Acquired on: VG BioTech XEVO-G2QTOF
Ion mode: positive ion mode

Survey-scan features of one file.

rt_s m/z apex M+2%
639 284.912 2.3e2 -
639 188.954 2.1e2 -
640 186.978 3.5e2 -
641 112.520 3.2e2 -
641 141.982 2.8e2 -
641 91.503 2.1e2 -
641 225.168 1.2e2 -
641 284.909 2.6e2 -
641 101.070 1.7e2 -
641 142.124 3.2e2 -
641 284.272 2.3e2 -
641 110.520 1.2e2 -
642 284.262 1.6e2 -
642 140.992 2.1e2 -
642 281.241 1.5e2 -
642 114.016 1.2e2 -
642 283.267 4.6e2 -
642 182.960 1.5e2 -
642 223.987 2.8e2 -
642 102.128 1.2e2 -
643 131.534 1.4e2 -
643 99.512 1.2e2 -
643 111.521 5.2e2 -
643 142.123 3.2e2 -
643 110.021 2.4e2 -
643 91.501 1.6e2 -
643 223.993 1.4e2 -
643 174.954 1.2e2 -
643 158.115 1.2e2 -
644 91.505 1.8e2 -
644 190.954 1.6e2 -
644 176.955 1.3e2 -
644 112.517 3.2e2 -
644 131.532 2.4e2 -
644 195.993 2.0e2 -
644 130.051 1.3e2 -
644 267.267 2.9e2 -
644 113.015 2.8e2 -
644 354.408 2.1e2 -
645 186.982 2.9e2 -
645 140.997 1.9e2 -
645 284.912 2.9e2 -
645 141.985 2.3e2 -
645 132.531 1.6e2 -
645 188.959 1.5e2 -
645 156.987 1.4e2 -
645 225.171 1.8e2 -
645 131.535 1.5e2 -
646 91.502 2.0e2 -
646 174.954 1.3e2 -
646 163.042 3.0e2 -
646 284.907 2.1e2 -
646 240.159 1.7e2 -
646 141.982 2.1e2 -
646 286.908 1.2e2 -
647 156.991 1.8e2 -
647 139.991 1.9e2 -
647 255.228 1.4e2 -
647 149.024 1.3e2 -
647 182.965 1.2e2 -
648 163.038 2.6e2 -
648 297.238 1.2e2 -
648 606.249 3.0e2 -
649 608.269 2.7e2 -
649 607.255 5.2e2 -
649 606.230 1.4e2 -
651 503.327 1.6e2 -
651 401.266 1.3e2 -
651 112.017 4.0e2 -
652 263.234 4.6e2 -
652 241.219 2.1e2 -
652 363.306 1.3e2 -
652 213.219 1.2e2 -
652 255.231 5.1e2 -
652 445.117 2.1e2 -
652 299.261 1.7e2 -
652 264.237 1.5e2 -
652 391.048 1.3e2 -
653 465.382 2.9e2 -
653 227.200 2.8e2 -
653 381.078 2.6e2 -
653 421.345 2.5e2 -
653 199.165 1.7e2 -
653 450.109 1.6e2 -
653 247.245 1.5e2 -
653 293.208 1.4e2 -
653 253.215 1.3e2 -
653 449.099 4.2e2 -
653 509.397 2.5e2 -
653 570.614 2.1e2 -
653 636.417 1.8e2 -
653 111.116 1.7e2 -
653 548.362 1.5e2 -
653 447.113 1.3e2 -
653 571.463 1.3e2 -
653 185.116 1.3e2 -
653 239.239 1.3e2 -
653 280.266 2.8e2 -
653 503.317 2.5e2 -
653 299.253 2.4e2 -
653 746.554 2.3e2 -
653 255.201 2.3e2 -
653 570.473 2.0e2 -
653 767.490 1.4e2 -
653 279.089 1.3e2 -
653 97.100 1.2e2 -
654 279.230 4.1e2 -
654 526.421 3.7e2 -
654 297.239 3.5e2 -
654 153.127 3.5e2 -
654 354.415 2.3e2 -
654 381.071 2.3e2 -
654 466.416 2.5e2 -
654 702.540 2.1e2 -
654 511.266 1.9e2 -
654 504.339 1.7e2 -
654 723.458 1.7e2 -
654 723.483 1.7e2 -
654 111.521 1.5e2 -
654 411.222 1.4e2 -
654 173.132 1.3e2 -
654 509.413 1.2e2 -
655 449.105 3.5e2 -
655 153.122 2.5e2 -
655 123.116 2.3e2 -
655 482.401 5.0e2 -
655 547.363 4.1e2 -
655 333.296 3.6e2 -
655 352.310 3.2e2 -
655 223.989 3.1e2 -
655 570.458 2.7e2 -
655 679.437 2.2e2 -
655 170.096 2.0e2 -
655 137.133 1.8e2 -
655 237.220 1.5e2 -
655 95.084 1.2e2 -
656 526.438 3.7e2 -
656 181.122 3.1e2 -
656 599.413 2.5e2 -
656 109.100 2.3e2 -
656 635.426 2.3e2 -
656 927.249 2.1e2 -
656 268.083 2.0e2 -
656 235.136 1.9e2 -
656 715.193 1.7e2 -
656 373.252 1.2e2 -
656 353.317 1.2e2 -
657 591.388 4.4e2 -
657 255.236 3.5e2 -
657 658.514 3.3e2 -
657 265.253 3.2e2 -
657 438.386 2.8e2 -
657 109.520 2.6e2 -
657 110.520 2.3e2 -
657 198.149 1.9e2 -
657 399.311 1.4e2 -
657 415.283 3.8e2 -
657 438.375 3.6e2 -
657 114.091 2.3e2 -
657 213.224 2.2e2 -
657 527.437 2.2e2 -
657 811.513 1.9e2 -
657 311.293 1.5e2 -
657 549.356 1.2e2 -
659 626.649 4.7e2 -
659 653.285 2.6e2 -
659 614.487 2.6e2 -
659 371.250 2.6e2 -
659 378.337 2.3e2 -
659 394.348 2.2e2 -
659 460.316 1.4e2 -
659 280.235 1.3e2 -
659 228.232 1.2e2 -
660 711.373 3.7e2 -
660 251.187 3.5e2 -
660 236.136 1.6e2 -
660 195.121 1.5e2 -
660 242.287 1.4e2 -
661 752.207 3.0e2 -
661 528.251 2.2e2 -
661 241.210 1.6e2 -
661 658.500 1.4e2 -
661 365.164 1.3e2 -
661 539.236 1.2e2 -
662 710.207 4.3e2 -
662 354.410 2.6e2 -
662 209.155 2.0e2 -
662 151.093 1.6e2 -
662 326.377 1.3e2 -
663 255.228 4.7e2 -
663 391.285 3.2e2 -
663 293.208 2.4e2 -
663 352.319 2.1e2 -
663 279.096 1.3e2 -
663 184.988 1.3e2 -
663 295.223 3.4e2 -
663 124.084 3.0e2 -
663 236.141 2.2e2 -
663 565.144 1.9e2 -
663 349.169 1.6e2 -
663 158.150 1.5e2 -
663 421.357 1.4e2 -
663 279.164 1.2e2 -
664 112.087 3.0e2 -
664 136.021 2.5e2 -
664 438.395 1.7e2 -
664 60.044 1.3e2 -
664 315.249 1.3e2 -
664 277.215 1.2e2 -
665 207.158 4.8e2 -
665 309.213 1.9e2 -
665 182.187 1.4e2 -
667 659.229 4.3e2 -
667 184.132 3.9e2 -
667 354.404 3.6e2 -
667 187.126 2.4e2 -
668 265.251 3.9e2 -
668 235.182 3.5e2 -
668 124.087 3.0e2 -
668 241.161 2.3e2 -
668 336.329 2.3e2 -
668 354.336 1.9e2 -
668 590.400 1.7e2 -
668 309.225 1.5e2 -
668 183.991 1.4e2 -
669 251.181 2.1e2 -
669 242.282 2.0e2 -
669 295.227 1.9e2 -
670 212.127 2.3e2 -
670 103.955 1.7e2 -
670 335.207 1.7e2 -
671 146.981 5.0e2 -
671 637.252 1.6e2 -
671 212.163 1.5e2 -
672 227.186 2.4e2 -
672 198.147 2.4e2 -
672 142.096 2.3e2 -
672 716.555 1.4e2 -
673 673.297 5.1e2 -
673 540.446 1.9e2 -
673 584.477 1.8e2 -
673 100.075 1.8e2 -
673 70.066 1.3e2 -
675 202.178 4.8e2 -
675 473.326 3.5e2 -
675 270.276 2.1e2 -
675 181.123 1.3e2 -
675 351.197 1.3e2 -
676 429.295 2.5e2 -
676 228.195 1.7e2 -
676 187.130 1.3e2 -
676 561.392 1.2e2 -
677 254.152 3.8e2 -
677 293.214 2.4e2 -
677 187.126 2.0e2 -
677 289.143 3.2e2 -
677 89.505 3.1e2 -
677 187.122 1.7e2 -
677 227.180 1.4e2 -
678 184.984 3.7e2 -
678 130.156 2.1e2 -
678 423.312 1.6e2 -
679 565.152 2.6e2 -
679 140.105 2.2e2 -
679 241.156 1.6e2 -
679 384.330 1.2e2 -
680 335.199 2.2e2 -
680 299.198 1.3e2 -
681 393.218 4.2e2 -
681 365.164 2.2e2 -
681 184.136 2.2e2 -
681 351.191 1.9e2 -
681 598.625 1.4e2 -
681 234.957 1.4e2 -
681 283.260 1.3e2 -
681 277.102 1.2e2 -
683 182.190 2.0e2 -
683 367.182 1.5e2 -
683 381.165 1.5e2 -
683 129.112 1.2e2 -
684 622.283 4.0e2 -
684 335.191 2.3e2 -
684 647.234 1.7e2 -
684 210.147 1.4e2 -
684 343.228 1.3e2 -
685 254.156 3.0e2 -
685 235.173 1.9e2 -
686 183.990 1.6e2 -
686 233.077 2.1e2 -
686 425.157 1.4e2 -
687 565.142 2.1e2 -
687 70.065 1.4e2 -
688 187.122 1.2e2 -
690 184.127 1.6e2 -
690 1030.662 1.3e2 -
690 129.107 1.2e2 -
691 167.033 3.3e2 -
691 143.125 3.0e2 -
691 502.338 2.4e2 -
691 436.345 1.8e2 -
692 832.636 3.5e2 27
692 468.274 1.9e2 -
692 138.996 1.2e2 -
693 409.271 2.9e2 -
693 235.180 2.6e2 -
693 789.622 2.3e2 -
693 480.325 2.1e2 -
693 535.322 2.0e2 -
693 556.327 1.7e2 -
693 136.023 1.5e2 -
693 110.518 1.2e2 -
694 471.315 2.4e2 -
694 351.198 2.1e2 -
694 832.612 1.9e2 -
694 534.826 1.4e2 -
695 744.584 4.0e2 -
695 490.795 3.3e2 -
695 788.607 2.9e2 -
695 501.835 2.8e2 -
695 855.568 2.3e2 -
695 523.850 1.9e2 -
695 180.992 1.7e2 -
695 321.136 1.6e2 -
695 425.144 1.4e2 -
695 812.547 1.4e2 -
695 251.183 1.3e2 -
695 455.314 1.2e2 -
695 142.099 1.2e2 -
696 898.613 4.4e2 -
696 635.445 3.1e2 -
696 254.153 2.9e2 -
696 234.967 2.6e2 -
696 942.648 2.1e2 -
696 479.831 1.4e2 -
696 635.422 1.2e2 -
697 534.319 3.4e2 -
697 458.323 2.7e2 -
697 855.582 2.2e2 -
697 414.302 2.1e2 -
697 242.283 2.0e2 -
697 613.519 1.9e2 -
697 832.650 1.4e2 -
699 365.159 2.6e2 -
699 409.158 1.6e2 -
700 171.146 2.0e2 -
700 181.987 1.5e2 -
700 142.095 1.2e2 -
700 512.799 1.8e2 -
700 399.187 1.7e2 -
700 767.504 1.6e2 -
700 115.089 1.4e2 -
701 351.190 4.9e2 -
701 677.451 4.1e2 -
701 810.532 3.8e2 -
701 347.183 1.7e2 -
701 369.203 1.3e2 -
702 677.471 3.8e2 -
702 381.166 2.4e2 -
702 425.156 2.1e2 -
702 546.379 1.8e2 -
702 284.330 1.7e2 -
702 525.237 1.2e2 -
702 321.143 1.2e2 -
702 457.260 2.4e2 -
702 413.312 2.0e2 -
702 385.194 1.8e2 -
702 275.126 1.4e2 -
703 421.250 4.7e2 -
703 367.189 4.1e2 -
703 184.132 2.4e2 -
703 409.173 2.3e2 -
704 365.168 3.6e2 -
704 363.158 2.1e2 -
704 383.184 2.0e2 -
704 353.209 1.9e2 -
704 158.153 1.9e2 -
706 89.506 5.3e2 -
706 457.278 3.2e2 -
706 525.228 2.6e2 -
706 187.125 2.0e2 -
706 458.280 1.8e2 -
706 186.980 1.3e2 -
706 212.164 1.2e2 -
707 231.101 2.8e2 -
707 183.987 2.7e2 -
707 421.254 2.7e2 -
707 140.106 1.4e2 -
707 349.177 4.7e2 -
707 637.403 4.0e2 -
707 234.961 2.5e2 -
707 207.160 2.4e2 -
707 236.137 1.6e2 -
707 235.179 1.4e2 -
707 413.291 1.4e2 -
707 413.173 1.3e2 -
707 350.176 1.3e2 -
708 354.410 4.0e2 -
708 226.183 3.9e2 -
708 637.416 3.2e2 -
708 471.288 1.5e2 -
